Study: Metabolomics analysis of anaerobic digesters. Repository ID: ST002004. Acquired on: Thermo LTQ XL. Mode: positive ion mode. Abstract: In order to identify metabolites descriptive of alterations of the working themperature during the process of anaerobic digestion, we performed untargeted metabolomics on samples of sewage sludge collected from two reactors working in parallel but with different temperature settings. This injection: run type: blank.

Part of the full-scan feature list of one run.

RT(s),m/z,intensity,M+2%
972,163.132,1.1e4,-
972,321.131,8.2e3,-
972,98.000,7.3e3,-
973,166.113,1.2e4,-
973,507.327,1.1e4,-
973,204.141,1.1e4,-
974,59.059,3.7e4,-
974,117.113,1.5e4,-
974,120.966,1.4e4,-
974,302.305,9.5e3,-
974,257.968,7.9e3,-
975,183.061,9.9e3,-
975,124.095,8.6e3,-
975,459.350,8.5e3,-
976,120.966,2.3e4,-
976,194.630,7.1e3,-
977,60.045,1.3e4,-
978,98.975,2.6e4,-
978,406.202,6.1e3,-
979,158.984,1.4e4,-
979,436.253,8.8e3,-
979,274.273,8.3e3,-
979,181.978,6.7e3,-
980,325.072,1.5e4,-
980,317.989,1.4e4,-
980,139.989,1.2e4,-
980,81.520,1.1e4,-
980,139.992,1.1e4,-
980,105.042,7.8e3,-
980,153.090,1.4e4,-
980,358.367,1.1e4,-
981,158.996,3.1e5,-
981,158.012,1.9e5,-
981,83.060,9.8e3,-
981,139.999,9.5e3,-
982,98.975,2.1e4,-
982,164.099,1.3e4,-
982,411.321,1.0e4,-
982,146.099,9.2e3,-
983,144.981,4.3e4,-
983,200.032,1.0e4,-
983,172.907,7.5e3,-
984,199.180,9.2e3,-
984,172.152,8.3e3,-
985,158.996,3.2e5,-
985,259.060,1.2e4,-
985,391.224,1.0e4,-
986,139.991,1.1e4,-
987,200.018,2.2e4,-
987,277.104,1.1e4,-
987,269.100,5.5e3,-
988,180.994,8.4e3,-
989,298.994,1.8e4,-
989,232.929,1.1e4,-
989,358.368,9.2e3,-
989,503.376,9.1e3,-
989,181.978,8.2e3,-
989,98.965,8.0e3,-
989,328.320,5.5e3,-
989,98.975,1.9e4,-
989,326.066,1.5e4,-
989,267.171,1.1e4,-
989,225.002,8.3e3,-
990,101.070,6.2e4,-
990,59.059,3.4e4,-
990,237.944,5.2e3,-
991,146.094,3.0e4,-
991,302.305,1.6e4,-
991,256.938,1.3e4,-
991,507.328,1.2e4,-
991,268.102,1.1e4,-
991,524.304,1.1e4,-
991,158.000,1.1e4,-
991,139.986,6.7e3,-
992,158.996,3.6e5,-
992,256.950,1.5e4,-
992,177.006,1.2e4,-
992,168.122,8.7e3,-
992,72.879,7.4e3,-
993,164.079,1.1e4,-
994,325.072,1.9e4,-
995,64.015,1.8e5,-
996,165.109,1.9e5,-
996,237.978,2.9e4,-
996,98.975,2.2e4,-
996,167.963,1.5e4,-
996,66.149,1.0e4,-
996,159.015,8.2e3,-
996,256.944,7.4e3,-
997,213.934,1.9e4,-
997,199.180,1.2e4,-
997,164.097,9.3e3,-
997,330.336,6.8e3,-
997,165.965,2.1e4,-
997,139.990,1.2e4,-
997,164.140,1.1e4,-
997,274.273,8.3e3,-
998,158.996,2.7e5,-
999,287.116,7.5e4,-
999,59.053,9.4e3,-
999,135.101,6.7e3,-
1000,286.107,1.3e4,-
1000,223.010,6.6e3,-
1001,124.086,1.3e4,-
1002,150.094,9.8e3,-
1002,164.120,9.3e3,-
1002,411.321,9.2e3,-
1004,287.116,6.4e4,-
1004,256.951,9.9e3,-
1004,321.130,8.5e3,-
1004,218.974,6.9e3,-
1005,120.966,2.0e4,-
1005,611.354,1.2e4,-
1005,330.336,9.7e3,-
1005,507.328,9.6e3,-
1005,163.132,9.3e3,-
1005,499.373,8.1e3,-
1005,406.202,6.1e3,-
1005,72.879,5.7e3,-
1006,158.996,3.2e5,-
1006,98.975,2.5e4,-
1006,223.005,1.7e4,-
1006,172.152,1.0e4,-
1006,330.897,1.0e4,-
1006,183.061,1.0e4,-
1006,243.287,9.8e3,-
1006,98.000,8.7e3,-
1006,436.253,8.3e3,-
1006,183.975,8.2e3,-
1006,257.967,7.1e3,-
1007,503.376,1.0e4,-
1007,356.472,9.2e3,-
1008,288.117,1.2e4,-
1009,158.996,2.4e5,-
1009,112.895,2.6e4,-
1009,286.120,1.6e4,-
1009,117.113,1.2e4,-
1009,83.060,9.6e3,-
1009,200.032,8.5e3,-
1010,98.975,2.1e4,-
1010,325.072,1.5e4,-
1010,193.143,1.0e4,-
1010,269.098,5.4e3,-
1011,177.006,8.6e3,-
1012,118.086,2.7e4,-
1012,69.044,8.5e3,-
1012,139.991,6.8e3,-
1013,158.985,2.1e4,-
1013,164.115,1.7e4,-
1013,158.987,1.3e4,-
1013,114.091,2.0e4,-
1013,166.113,1.3e4,-
1013,181.978,1.0e4,-
1013,168.122,8.7e3,-
1013,372.347,7.3e3,-
1014,98.975,2.4e4,-
1014,267.171,9.8e3,-
1015,202.019,1.7e4,-
1015,225.002,7.6e3,-
1015,183.061,7.3e3,-
1015,215.931,5.9e3,-
1016,326.067,1.4e4,-
1016,277.477,1.3e4,-
1016,197.955,1.1e4,-
1016,167.110,1.1e4,-
1016,180.994,9.3e3,-
1016,256.954,7.5e3,-
1016,355.945,6.1e3,-
1018,81.520,1.0e4,-
1019,219.017,3.6e5,-
1019,206.991,2.1e4,-
1019,274.273,1.1e4,-
1019,109.076,1.1e4,-
1020,243.287,1.3e4,-
1020,60.045,1.2e4,-
1020,391.224,1.0e4,-
1020,411.322,7.8e3,-
1021,201.020,6.4e3,-
1022,435.250,2.9e4,-
1022,117.113,1.6e4,-
1022,104.106,1.3e4,-
1022,90.525,8.2e3,-
1023,98.975,1.8e4,-
1023,317.989,7.5e3,-
1024,64.015,2.2e5,-
1024,228.493,8.6e3,-
1024,168.123,8.3e3,-
1026,158.012,1.4e5,-
1026,277.477,1.3e4,-
1026,165.050,1.1e4,-
1026,365.157,1.0e4,-
1026,328.320,8.4e3,-
1026,130.058,7.4e3,-
1026,611.354,7.1e3,-
1027,164.106,3.6e4,-
1027,98.975,1.9e4,-
1027,277.104,1.1e4,-
1027,159.999,6.8e3,-
1028,158.987,9.7e3,-
1028,194.628,6.7e3,-
